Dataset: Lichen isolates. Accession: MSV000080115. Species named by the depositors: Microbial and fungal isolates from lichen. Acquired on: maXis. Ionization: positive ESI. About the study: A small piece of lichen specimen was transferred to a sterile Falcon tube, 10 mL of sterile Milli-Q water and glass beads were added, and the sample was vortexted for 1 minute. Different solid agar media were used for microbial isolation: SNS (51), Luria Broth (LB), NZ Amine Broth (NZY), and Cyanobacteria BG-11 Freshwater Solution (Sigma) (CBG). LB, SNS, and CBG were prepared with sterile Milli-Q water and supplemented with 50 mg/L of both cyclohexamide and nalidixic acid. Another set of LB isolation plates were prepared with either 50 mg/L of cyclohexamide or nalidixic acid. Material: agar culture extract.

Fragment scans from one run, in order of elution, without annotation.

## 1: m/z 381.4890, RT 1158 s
mz: [136.0534, 167.0825, 177.0945, 182.1507, 271.9826, 275.9645, 284.2926, 320.2138, 325.1751, 326.3495, 340.9635, 366.3272, 379.0172, 379.2693, 379.3195]
y: [64, 69, 71, 71, 75, 85, 55, 69, 71, 69, 75, 64, 100, 85, 67]

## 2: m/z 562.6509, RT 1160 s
mz: [127.0714, 158.0564, 161.1281, 169.0403, 173.0793, 194.9995, 205.0425, 220.1058, 243.9950, 245.2148, 266.9295, 279.1531, 310.3038, 333.1858, 350.2183, 383.0721, 461.4831, 476.4654, 503.4043, 504.3467, 513.9234, 522.9939, 528.7570, 545.5152, 551.3774, 552.3684, 559.2455, 559.3114, 559.3868, 559.4233, 559.5112, 559.8851, 560.3870, 560.5178, 560.8870]
y: [27, 32, 31, 40, 56, 28, 27, 27, 38, 31, 34, 34, 34, 48, 33, 45, 39, 36, 27, 27, 27, 28, 31, 27, 34, 31, 28, 32, 93, 80, 100, 38, 27, 48, 40]

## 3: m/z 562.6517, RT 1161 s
mz: [180.0033, 200.0614, 206.1125, 219.1740, 232.9951, 262.0175, 265.1608, 277.1259, 301.7343, 317.3929, 320.1889, 322.7440, 409.2195, 410.3312, 455.4546, 459.0585, 483.3485, 487.7682, 501.2683, 505.3172, 519.3420, 519.3828, 519.9543, 526.6592, 543.3473, 551.3824, 559.3890, 559.5095, 559.8860, 559.9189, 560.3192, 560.3935, 560.5056]
y: [48, 55, 37, 42, 45, 40, 41, 39, 43, 49, 44, 56, 37, 35, 36, 41, 36, 35, 44, 37, 42, 39, 41, 42, 37, 42, 57, 89, 63, 48, 34, 100, 36]

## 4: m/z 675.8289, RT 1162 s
mz: [115.0863, 116.0716, 129.0305, 137.0534, 151.1150, 160.9970, 163.1121, 188.1069, 206.1355, 217.1039, 223.2048, 230.0916, 259.1557, 351.2696, 378.3096, 380.2543, 435.2850, 435.3494, 436.2838, 462.9253, 476.2879, 506.0558, 528.3459, 533.4536, 534.4630, 535.4755, 536.4562, 537.4625, 588.4612, 589.4590, 590.4488, 640.5652, 657.4767, 658.4841, 672.4252, 673.5433]
y: [15, 17, 12, 13, 12, 12, 14, 14, 12, 20, 14, 12, 17, 13, 14, 12, 100, 13, 34, 12, 12, 12, 14, 64, 36, 58, 12, 13, 36, 50, 13, 13, 17, 21, 13, 32]

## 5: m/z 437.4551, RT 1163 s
mz: [99.0622, 159.1165, 181.0755, 233.0226, 242.0971, 283.2848, 288.1216, 315.1707, 315.3120, 319.3005, 331.9742, 356.1871, 357.3576, 358.3513, 359.3750, 364.2575, 367.1304, 377.3575, 384.8662, 395.4307, 406.4510, 413.6797, 419.3855, 421.3529, 422.3696, 435.1792, 435.3283]
y: [77, 68, 57, 50, 62, 66, 46, 47, 59, 55, 64, 70, 95, 70, 50, 49, 51, 57, 62, 59, 59, 64, 66, 85, 100, 61, 36]

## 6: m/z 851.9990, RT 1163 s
mz: [108.0145, 116.9996, 142.0956, 167.9789, 170.9760, 174.0888, 180.1048, 189.1371, 190.1419, 251.2252, 291.2267, 299.1993, 357.0513, 367.2639, 368.9666, 377.2647, 397.2252, 413.2023, 422.3327, 431.2984, 433.3340, 457.2573, 482.2689, 495.2769, 569.4612, 600.1150, 641.3712, 657.4626, 668.4192, 685.4654, 686.4885, 690.2527, 720.9977, 732.4877, 847.6553, 849.5775]
y: [48, 54, 60, 51, 55, 62, 45, 47, 57, 48, 41, 42, 50, 49, 42, 43, 42, 53, 47, 42, 54, 45, 41, 47, 51, 42, 52, 48, 68, 100, 84, 41, 45, 50, 43, 64]

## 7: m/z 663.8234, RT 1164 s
mz: [109.0988, 124.1203, 128.0332, 217.1046, 261.1231, 266.2508, 297.2433, 299.2555, 316.2258, 334.2350, 335.2360, 403.2561, 421.2689, 422.2723, 495.2585, 519.4435, 521.4563, 522.4602, 523.4622, 523.5030, 524.4631, 576.4613, 577.4597, 602.4908, 645.4816, 660.5446, 661.4527]
y: [2, 2, 2, 3, 2, 3, 3, 2, 3, 6, 2, 5, 20, 5, 2, 2, 100, 28, 6, 2, 4, 14, 10, 3, 6, 2, 4]

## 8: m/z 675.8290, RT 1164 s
mz: [73.8980, 109.1009, 128.0349, 129.0509, 129.9362, 192.9435, 221.0192, 238.2333, 252.1533, 274.2650, 293.2064, 363.2443, 370.3821, 373.2815, 377.3204, 391.3027, 408.2945, 417.2737, 435.2860, 436.2838, 454.3134, 475.3895, 487.4215, 533.4510, 534.4503, 535.4707, 536.5140, 539.4124, 542.4555, 547.4743, 562.8613, 588.4616, 589.4648, 657.5150, 658.6550, 673.5168]
y: [25, 19, 35, 19, 21, 23, 30, 32, 20, 22, 19, 20, 23, 20, 23, 25, 20, 41, 100, 51, 26, 20, 22, 68, 38, 57, 22, 23, 34, 22, 23, 56, 35, 36, 31, 40]

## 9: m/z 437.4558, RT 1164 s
mz: [100.0659, 126.0084, 141.9890, 177.2085, 187.8232, 215.9575, 243.2192, 252.7666, 296.8052, 298.2914, 299.2854, 301.2957, 339.3411, 339.3572, 340.3409, 351.2585, 357.3521, 357.3974, 358.3529, 359.3428, 373.2252, 378.1813, 382.3214, 399.3219, 421.3693, 423.2451, 423.3498, 431.2282, 435.2382, 435.4823]
y: [50, 40, 45, 32, 34, 31, 34, 44, 43, 32, 42, 34, 68, 88, 41, 34, 100, 38, 66, 25, 32, 34, 32, 36, 37, 37, 47, 35, 81, 33]

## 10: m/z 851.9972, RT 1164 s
mz: [147.0625, 171.0618, 184.0787, 189.1290, 191.1016, 217.1028, 256.2713, 267.8344, 283.2078, 334.1967, 349.2513, 360.2469, 377.2918, 383.2090, 405.2886, 435.3369, 441.2816, 493.3923, 499.3860, 518.3543, 533.4121, 547.4650, 549.4828, 624.4914, 655.4468, 664.5152, 684.4569, 685.4736, 686.4902, 710.4725, 711.4650, 748.4389, 797.3795, 839.2010, 847.6381, 849.8641]
y: [64, 64, 67, 62, 69, 69, 62, 69, 72, 61, 79, 59, 84, 64, 61, 66, 57, 100, 71, 59, 57, 66, 69, 69, 80, 66, 80, 82, 82, 64, 61, 62, 66, 61, 61, 61]

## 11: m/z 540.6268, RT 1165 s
mz: [113.0963, 122.0948, 134.1134, 141.0849, 181.9659, 230.9984, 261.1331, 262.1374, 281.2927, 282.2940, 292.2197, 302.9227, 307.1616, 354.3687, 379.2817, 400.7713, 401.2693, 417.2374, 418.2338, 441.2962, 506.4239, 529.3781, 530.3658, 537.8820, 538.5358, 538.6049, 538.8866]
y: [45, 55, 39, 49, 42, 45, 44, 41, 39, 40, 55, 49, 45, 49, 42, 42, 42, 48, 47, 100, 39, 38, 43, 54, 39, 45, 39]

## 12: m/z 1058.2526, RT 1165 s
mz: [115.0387, 203.1046, 224.9566, 270.9997, 309.8912, 320.7346, 378.2168, 385.1754, 398.2259, 547.4286, 548.4789, 623.4933, 641.5207, 642.1789, 662.4969, 663.4908, 675.9782, 697.4695, 706.4442, 710.4688, 732.4446, 732.4606, 733.4606, 736.5120, 748.5545, 920.3392, 1055.6738, 1055.9286, 1056.1956]
y: [68, 51, 88, 54, 62, 60, 72, 51, 57, 71, 54, 59, 40, 51, 60, 59, 59, 72, 62, 38, 100, 47, 49, 59, 66, 53, 41, 51, 49]

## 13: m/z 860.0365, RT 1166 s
mz: [109.1052, 145.0452, 169.1521, 178.9987, 199.0078, 224.1247, 315.1678, 339.0858, 355.0732, 376.2959, 414.7699, 435.3045, 439.3116, 439.4242, 441.2965, 441.6712, 442.3002, 443.3065, 471.2560, 540.3565, 562.3714, 569.4623, 593.3936, 621.4380, 622.3908, 653.3101, 655.4581, 664.4907, 667.4588, 697.5450, 698.4561, 711.4820, 732.4513, 846.5333, 856.8116, 857.8055]
y: [12, 8, 8, 9, 8, 8, 15, 8, 11, 9, 9, 10, 10, 10, 100, 9, 28, 13, 8, 12, 10, 8, 8, 8, 11, 8, 13, 8, 8, 8, 9, 9, 9, 9, 8, 8]

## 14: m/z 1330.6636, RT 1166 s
mz: [280.2645, 311.2555, 330.2621, 337.1429, 359.2549, 359.7831, 384.9020, 419.3943, 451.9252, 452.2679, 492.1696, 547.4724, 548.4765, 549.4792, 550.4637, 569.4670, 614.5870, 620.4117, 663.4896, 664.4835, 664.5225, 675.4750, 685.4702, 686.4798, 687.4824, 688.4955, 689.5048, 690.4871, 692.4775, 732.4513, 798.5162, 807.4476, 808.3865, 1326.9611, 1327.9877, 1329.0050]
y: [7, 4, 4, 4, 4, 5, 6, 4, 5, 4, 4, 100, 28, 14, 4, 6, 4, 4, 10, 14, 7, 10, 8, 14, 5, 40, 34, 8, 4, 4, 5, 5, 5, 6, 4, 10]

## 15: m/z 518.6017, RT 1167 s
mz: [122.0595, 123.0420, 136.1094, 159.0263, 173.0796, 177.1133, 199.1172, 201.8275, 216.0922, 217.1066, 232.1276, 271.9470, 304.9648, 316.3131, 348.8835, 364.0794, 393.7986, 395.2372, 402.3021, 406.2629, 408.4396, 450.3442, 457.3300, 458.2326, 477.0182, 477.3061, 485.3562, 488.8639, 498.8797, 508.3553, 514.4164, 515.3525, 515.3947, 515.8480, 516.3669]
y: [29, 45, 40, 34, 40, 32, 30, 39, 34, 49, 32, 50, 39, 32, 31, 39, 33, 39, 32, 32, 41, 31, 43, 39, 30, 52, 37, 47, 44, 31, 51, 100, 36, 39, 93]

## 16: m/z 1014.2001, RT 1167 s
mz: [255.0561, 294.2468, 349.2664, 351.1506, 390.2213, 398.3447, 519.4018, 548.4902, 560.5180, 655.4464, 659.0948, 663.5034, 664.4850, 667.4406, 685.4642, 688.4872, 708.3488, 732.4238, 853.7442, 922.8635, 932.9069, 953.7651, 1010.9263, 1011.6976, 1011.7651, 1011.8384, 1012.1575, 1012.3513]
y: [81, 64, 67, 66, 72, 78, 86, 71, 69, 72, 81, 86, 69, 100, 59, 53, 69, 72, 85, 71, 85, 69, 45, 69, 67, 50, 67, 83]

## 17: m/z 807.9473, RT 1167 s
mz: [121.1029, 122.0947, 135.0991, 146.1174, 147.1229, 150.1269, 164.9343, 211.1453, 228.9162, 233.0076, 271.9798, 302.2119, 313.2945, 321.2442, 373.2179, 376.2956, 377.3076, 386.2224, 387.2554, 399.1990, 425.0609, 441.2862, 465.1375, 521.5172, 547.4884, 621.4177, 637.4372, 655.4474, 663.4843, 667.4736, 738.5216, 755.6534, 791.6592, 804.4586, 804.7408, 805.6854]
y: [16, 12, 11, 100, 12, 12, 14, 12, 14, 12, 16, 14, 15, 16, 13, 16, 12, 12, 12, 12, 13, 13, 14, 15, 12, 12, 16, 22, 13, 14, 12, 14, 14, 18, 12, 18]

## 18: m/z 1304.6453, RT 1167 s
mz: [221.1467, 259.2521, 294.2400, 320.7522, 413.2936, 475.9019, 482.2519, 514.8994, 521.4564, 521.5035, 522.4614, 530.4525, 547.4591, 577.1467, 593.6791, 612.4376, 641.4727, 653.5638, 661.4879, 662.4722, 663.3212, 663.3923, 663.4932, 663.6467, 664.0593, 664.4940, 665.4995, 666.5845, 675.4886, 684.4783, 685.4746, 710.4827, 711.4839, 721.4900, 732.4642, 733.4634]
y: [4, 3, 4, 4, 3, 3, 4, 3, 10, 3, 14, 3, 6, 3, 4, 4, 3, 3, 6, 6, 3, 3, 100, 3, 3, 45, 21, 3, 3, 3, 5, 9, 3, 3, 5, 3]

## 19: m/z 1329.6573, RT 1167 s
mz: [237.2334, 295.2614, 381.1554, 392.1773, 521.4514, 522.4611, 537.4828, 547.3956, 547.4713, 548.4756, 549.4829, 594.3337, 663.4971, 664.4967, 665.4899, 668.3992, 675.4830, 676.4825, 679.6403, 684.4401, 685.4702, 686.4846, 687.4743, 688.4937, 689.4980, 689.6179, 690.3841, 690.5066, 716.8689, 732.4578, 1057.7260, 1167.0023, 1244.6288, 1325.9701, 1326.1382, 1328.0022]
y: [7, 7, 5, 6, 9, 7, 6, 5, 100, 44, 14, 6, 20, 25, 10, 6, 10, 11, 6, 6, 15, 10, 5, 62, 42, 5, 5, 15, 6, 9, 5, 6, 6, 7, 6, 6]

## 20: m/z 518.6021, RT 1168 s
mz: [164.0740, 254.1604, 293.1926, 343.2787, 347.9025, 349.1878, 363.3076, 365.3291, 374.2521, 393.8138, 395.2327, 402.3174, 437.2527, 477.3218, 480.3479, 485.8761, 507.3276, 507.3590, 507.8432, 515.3624, 515.4542, 515.9286, 516.3563, 516.4293, 516.8646, 518.6077]
y: [36, 31, 31, 36, 32, 41, 39, 36, 41, 32, 42, 46, 34, 32, 31, 34, 34, 33, 43, 63, 31, 32, 100, 37, 45, 48]

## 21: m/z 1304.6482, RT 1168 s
mz: [163.9976, 189.1398, 287.2469, 370.2058, 521.4569, 522.3120, 522.4595, 523.4684, 526.7370, 547.4799, 569.5607, 576.4529, 619.3402, 660.4125, 661.9116, 662.4916, 663.1921, 663.4930, 664.4926, 665.4944, 665.5924, 666.5200, 667.5035, 669.2834, 672.9588, 685.4752, 689.4789, 710.4663, 710.5208, 719.4274, 732.4537, 787.6769, 861.4464, 993.6551, 1036.7712, 1177.4104]
y: [3, 3, 4, 2, 11, 2, 5, 5, 3, 4, 4, 2, 2, 3, 3, 8, 3, 100, 51, 16, 3, 3, 3, 2, 3, 4, 2, 5, 3, 2, 4, 3, 3, 3, 3, 3]

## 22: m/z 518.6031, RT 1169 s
mz: [132.1022, 219.0504, 232.1334, 240.2677, 266.1858, 333.1898, 344.2527, 353.7390, 364.3343, 373.2020, 377.2028, 392.1926, 395.2235, 401.3124, 402.2936, 437.2362, 441.3567, 443.3655, 474.7561, 477.2983, 479.2235, 490.0299, 507.8581, 515.3610, 515.4009, 515.4724, 515.8621, 516.3690, 517.0140]
y: [38, 42, 49, 39, 42, 38, 64, 54, 46, 46, 40, 50, 51, 48, 40, 43, 100, 48, 48, 48, 45, 38, 53, 97, 68, 40, 62, 79, 64]

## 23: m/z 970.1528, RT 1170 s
mz: [142.8628, 159.1240, 261.1243, 295.1414, 308.1137, 309.1415, 363.2707, 474.5003, 492.4025, 535.3438, 547.4741, 548.4662, 549.4313, 550.1125, 553.2672, 657.4551, 663.5010, 671.4835, 798.5652, 860.6992, 866.7108, 917.7556, 966.7968]
y: [91, 76, 75, 93, 75, 100, 67, 67, 85, 78, 69, 69, 67, 100, 65, 44, 60, 71, 71, 65, 69, 64, 49]

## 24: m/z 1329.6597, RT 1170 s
mz: [121.0962, 164.0078, 260.8112, 279.1437, 305.1660, 311.2527, 331.9342, 342.1074, 434.2781, 521.4348, 521.4666, 543.4403, 546.4689, 547.4709, 548.4766, 548.8718, 549.4778, 556.4545, 650.4434, 663.4924, 665.5008, 675.4791, 684.4447, 685.3889, 685.4692, 686.4800, 687.4824, 688.4896, 689.2283, 689.4920, 690.4955, 697.4752, 711.5084, 790.4158, 1004.5046, 1325.9723]
y: [4, 9, 6, 4, 5, 4, 5, 4, 4, 4, 5, 4, 4, 100, 39, 5, 20, 4, 4, 13, 4, 7, 5, 5, 19, 16, 5, 44, 4, 15, 10, 4, 4, 4, 4, 5]

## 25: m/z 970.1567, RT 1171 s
mz: [133.0897, 177.1078, 225.9930, 294.2431, 309.1349, 441.0767, 494.3252, 530.4473, 547.4677, 554.4661, 559.4909, 592.3749, 613.4468, 663.4854, 685.4802, 689.4164, 711.4655, 761.9057, 780.6452, 842.4493, 917.3639, 917.9185, 929.3539, 938.7495, 966.8419, 967.6832, 967.8265]
y: [76, 78, 85, 87, 74, 93, 91, 100, 96, 96, 80, 96, 76, 80, 76, 78, 91, 72, 76, 80, 80, 100, 93, 80, 59, 83, 83]

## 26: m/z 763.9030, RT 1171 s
mz: [122.1056, 131.0864, 143.1031, 173.1344, 173.1554, 177.1237, 217.1113, 309.1450, 317.2016, 397.1736, 402.9964, 414.7610, 441.2996, 446.1394, 477.2785, 503.4539, 547.5161, 560.4091, 560.5363, 573.4425, 575.4838, 601.4952, 641.5123, 663.4548, 665.4592, 675.4545, 685.4755, 686.4833, 705.5599, 718.4246, 719.4195, 743.5583, 743.7300, 745.5727, 760.5640, 761.5072]
y: [97, 84, 79, 62, 76, 69, 79, 86, 69, 67, 76, 60, 90, 60, 62, 66, 83, 62, 71, 72, 66, 72, 60, 71, 64, 71, 57, 66, 60, 62, 76, 72, 64, 67, 100, 69]

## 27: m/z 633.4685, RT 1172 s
mz: [77.0771, 109.0218, 166.1297, 173.0775, 186.1280, 195.1637, 197.1116, 217.1027, 223.0736, 226.9571, 233.1865, 268.9883, 284.7266, 291.2164, 300.6776, 357.0738, 363.2782, 373.1043, 376.0828, 383.2088, 418.2003, 461.4279, 508.3456, 521.7573, 556.2338, 575.4072, 597.1061, 618.5729, 623.3280, 626.2576, 629.9178, 630.4174, 630.5037, 630.5435, 631.4463, 631.5490]
y: [24, 24, 22, 26, 26, 30, 22, 27, 25, 28, 25, 28, 41, 23, 28, 26, 27, 34, 24, 22, 23, 32, 24, 29, 28, 25, 31, 27, 25, 27, 22, 39, 28, 24, 100, 33]

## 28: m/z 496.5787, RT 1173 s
mz: [166.0886, 173.0794, 178.1367, 217.1022, 219.0798, 254.1445, 255.2306, 274.1364, 309.1974, 309.3199, 318.9902, 319.3065, 330.6991, 349.1618, 353.2600, 383.1036, 394.2523, 395.3316, 400.1810, 452.3389, 453.7909, 454.6992, 455.2971, 456.1429, 457.3209, 485.8367, 486.3631, 493.3213, 493.8562, 494.2112, 494.3396, 494.4091, 494.5294, 494.7233, 494.8605]
y: [56, 52, 63, 66, 55, 76, 51, 59, 49, 54, 69, 58, 52, 54, 54, 72, 62, 51, 63, 58, 72, 49, 44, 89, 72, 68, 66, 56, 63, 58, 63, 100, 42, 83, 70]

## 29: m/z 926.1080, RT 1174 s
mz: [127.1097, 142.1668, 147.1228, 175.1274, 217.1097, 235.0926, 236.2870, 238.9679, 244.1666, 260.9944, 261.1334, 262.1433, 273.1621, 300.0673, 359.0356, 373.1675, 391.0193, 441.2857, 449.1242, 497.3426, 565.9718, 605.3860, 684.9879, 685.4619, 688.5025, 733.4573, 762.4944, 765.4589, 773.5729, 785.5453, 786.0752, 792.3640, 922.0122, 923.0173, 923.8344, 924.0086]
y: [18, 22, 23, 19, 18, 19, 18, 20, 18, 22, 100, 21, 19, 22, 18, 17, 18, 18, 19, 18, 21, 18, 18, 19, 24, 17, 18, 17, 18, 18, 19, 21, 74, 76, 24, 19]

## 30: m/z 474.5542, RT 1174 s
mz: [83.9750, 111.0801, 116.0545, 155.1085, 188.1041, 193.0485, 231.0191, 232.1334, 235.1018, 277.1427, 320.3030, 348.2144, 373.2175, 415.8559, 417.3383, 431.2488, 432.3238, 459.2805, 461.4326, 471.2638, 471.3060, 471.3344, 472.3165]
y: [56, 67, 84, 58, 55, 66, 72, 66, 73, 59, 75, 61, 56, 69, 58, 56, 58, 55, 50, 78, 100, 100, 62]

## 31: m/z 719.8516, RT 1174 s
mz: [97.1025, 120.0017, 121.0700, 143.0484, 163.1502, 217.0994, 234.1386, 242.2086, 273.2246, 291.2131, 301.1541, 304.9297, 317.1485, 365.1923, 441.3016, 465.2572, 475.2896, 495.2726, 496.2776, 497.2716, 507.5116, 540.9014, 546.3667, 552.3295, 635.1427, 663.4514, 665.4528, 697.3282, 698.5110, 701.4401, 701.6699, 712.9205, 716.4792, 717.4508, 717.5096, 717.5706]
y: [73, 45, 56, 57, 73, 49, 65, 61, 51, 45, 56, 52, 48, 70, 82, 70, 52, 64, 49, 100, 48, 68, 49, 55, 47, 51, 77, 65, 57, 62, 77, 53, 49, 68, 79, 47]

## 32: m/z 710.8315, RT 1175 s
mz: [64.0659, 95.0855, 100.0758, 103.1102, 110.1048, 120.9664, 135.1167, 145.9905, 149.1341, 164.0093, 164.9289, 173.0834, 205.0340, 219.2123, 238.2254, 297.1306, 297.2473, 311.2580, 311.2966, 340.9414, 413.2277, 425.2037, 431.2173, 466.0339, 547.4688, 548.4748, 569.4527, 570.4656, 587.4619, 667.4297, 668.4449, 671.5809, 707.4234, 707.4854, 707.5986, 708.5241]
y: [17, 15, 15, 15, 14, 100, 30, 13, 14, 63, 15, 15, 14, 14, 23, 17, 14, 20, 14, 13, 56, 13, 21, 13, 75, 33, 53, 44, 16, 19, 15, 15, 15, 16, 17, 17]

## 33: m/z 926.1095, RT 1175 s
mz: [185.9867, 217.0992, 261.1290, 262.1314, 266.1369, 267.1539, 285.0858, 355.0699, 359.0201, 360.0275, 390.8340, 417.2159, 478.2523, 507.3946, 547.4620, 551.4243, 554.3298, 677.9748, 678.0162, 685.4866, 699.4836, 707.4693, 732.1693, 732.4493, 745.5286, 785.3717, 828.6617, 921.9008, 922.0065, 922.6970, 923.0249, 923.7781, 924.0219]
y: [11, 12, 100, 24, 11, 12, 12, 12, 10, 14, 11, 10, 12, 12, 16, 14, 10, 11, 14, 11, 13, 10, 10, 15, 10, 10, 10, 10, 55, 16, 34, 14, 11]

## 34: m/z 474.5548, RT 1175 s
mz: [169.0998, 177.1103, 190.8979, 225.1918, 241.1350, 304.1307, 321.3256, 351.6983, 364.8346, 387.2664, 404.1472, 418.2815, 427.3318, 430.9509, 432.3565, 436.3792, 459.4268, 461.4381, 463.3286, 464.3473, 466.4507, 471.3271, 471.8294, 472.2473, 472.2626, 472.3605, 472.3902]
y: [36, 45, 37, 36, 35, 46, 36, 41, 44, 34, 40, 35, 37, 34, 34, 39, 45, 31, 100, 40, 36, 34, 48, 40, 26, 30, 88]

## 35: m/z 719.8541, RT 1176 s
mz: [146.1131, 151.1124, 171.1215, 174.0781, 186.0844, 217.1059, 255.1891, 273.2046, 273.9847, 275.0198, 293.2027, 305.2039, 339.2058, 381.2634, 386.1825, 401.4915, 403.0120, 403.1558, 405.2561, 408.2498, 425.3679, 439.2186, 441.2964, 442.3058, 465.3683, 515.4268, 540.8732, 547.4783, 552.3358, 565.4365, 575.5071, 625.4458, 637.4008, 663.4474, 716.5316, 717.3737]
y: [46, 43, 49, 48, 42, 100, 65, 48, 45, 43, 55, 43, 40, 54, 41, 53, 39, 51, 43, 53, 45, 49, 95, 39, 45, 41, 44, 41, 42, 40, 46, 62, 46, 48, 62, 60]

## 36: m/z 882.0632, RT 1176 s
mz: [64.9096, 81.9415, 123.8531, 133.0873, 216.9262, 217.1053, 218.1086, 219.1077, 225.1411, 225.1859, 315.1527, 367.2063, 379.0637, 418.2967, 425.2324, 431.2029, 441.3039, 467.2762, 469.2863, 475.1634, 549.4216, 571.4996, 664.5350, 671.5603, 685.4987, 703.8636, 710.4647, 711.4603, 732.4543, 733.4703, 797.7719, 823.7316, 823.8058, 826.5494, 869.1253, 879.6988]
y: [6, 6, 4, 5, 5, 100, 13, 5, 4, 4, 5, 6, 5, 4, 5, 4, 6, 7, 8, 5, 4, 4, 4, 5, 5, 4, 6, 4, 6, 5, 5, 5, 5, 5, 5, 4]

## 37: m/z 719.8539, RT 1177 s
mz: [146.1129, 164.0074, 173.0738, 183.2073, 185.1381, 189.1613, 217.1106, 300.2148, 301.1534, 303.1248, 334.3050, 355.2518, 371.1590, 375.2849, 393.2131, 397.3948, 401.2996, 437.2186, 439.2806, 442.3052, 447.3075, 525.5538, 552.4193, 576.4949, 577.5411, 641.5058, 656.7143, 664.4493, 679.0779, 715.6577, 715.9717, 716.5303, 716.5986, 717.4393, 717.5397, 718.1190]
y: [64, 53, 100, 53, 80, 54, 81, 53, 59, 54, 79, 51, 60, 54, 69, 54, 54, 53, 60, 54, 67, 67, 63, 69, 67, 61, 63, 73, 64, 66, 64, 57, 53, 57, 56, 67]

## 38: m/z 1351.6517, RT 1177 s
mz: [303.0105, 374.3245, 381.2707, 462.0042, 521.4571, 522.4535, 523.4514, 547.4655, 548.4764, 569.4694, 569.5834, 570.4633, 587.4525, 623.4908, 641.5108, 650.1680, 651.5691, 662.4993, 663.4936, 664.4915, 664.5809, 664.9137, 667.4361, 668.4382, 685.4788, 686.4805, 688.4935, 706.4438, 707.4306, 710.4772, 711.4756, 717.5326, 732.3837, 1346.9269, 1347.9607, 1348.9512]
y: [9, 8, 11, 7, 12, 18, 12, 15, 16, 7, 7, 7, 8, 12, 9, 10, 8, 10, 100, 27, 7, 8, 10, 14, 9, 14, 14, 16, 9, 83, 28, 9, 9, 8, 12, 8]

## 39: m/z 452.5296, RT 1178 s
mz: [141.1223, 143.1125, 146.8211, 214.7600, 217.1002, 237.1471, 244.2627, 278.2134, 306.3208, 309.1447, 311.0649, 322.9577, 329.1736, 351.9185, 365.1083, 365.1615, 371.1637, 379.3116, 393.1978, 396.3726, 398.4432, 411.2828, 437.4106, 447.4007, 448.0870, 449.4148, 450.1702, 450.3463]
y: [49, 69, 62, 69, 63, 77, 48, 63, 55, 53, 63, 58, 69, 58, 49, 70, 44, 62, 51, 59, 55, 73, 49, 64, 59, 49, 48, 100]

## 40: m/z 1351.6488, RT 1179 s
mz: [164.0114, 381.2867, 521.4667, 522.4588, 547.4717, 548.4645, 549.4671, 551.4943, 559.4647, 663.4896, 663.6427, 664.4948, 665.0582, 665.4987, 666.5267, 667.3358, 667.4993, 668.4236, 685.4541, 685.4762, 686.4667, 687.4861, 688.4866, 688.6271, 701.3846, 702.4601, 703.6894, 706.4243, 710.4762, 711.4729, 712.4758, 715.5308, 739.5425, 1346.9456, 1347.9565, 1348.9563]
y: [10, 7, 6, 7, 34, 8, 7, 8, 9, 100, 9, 43, 8, 15, 7, 6, 8, 8, 7, 11, 12, 7, 6, 8, 7, 7, 7, 12, 51, 31, 7, 9, 8, 6, 7, 19]
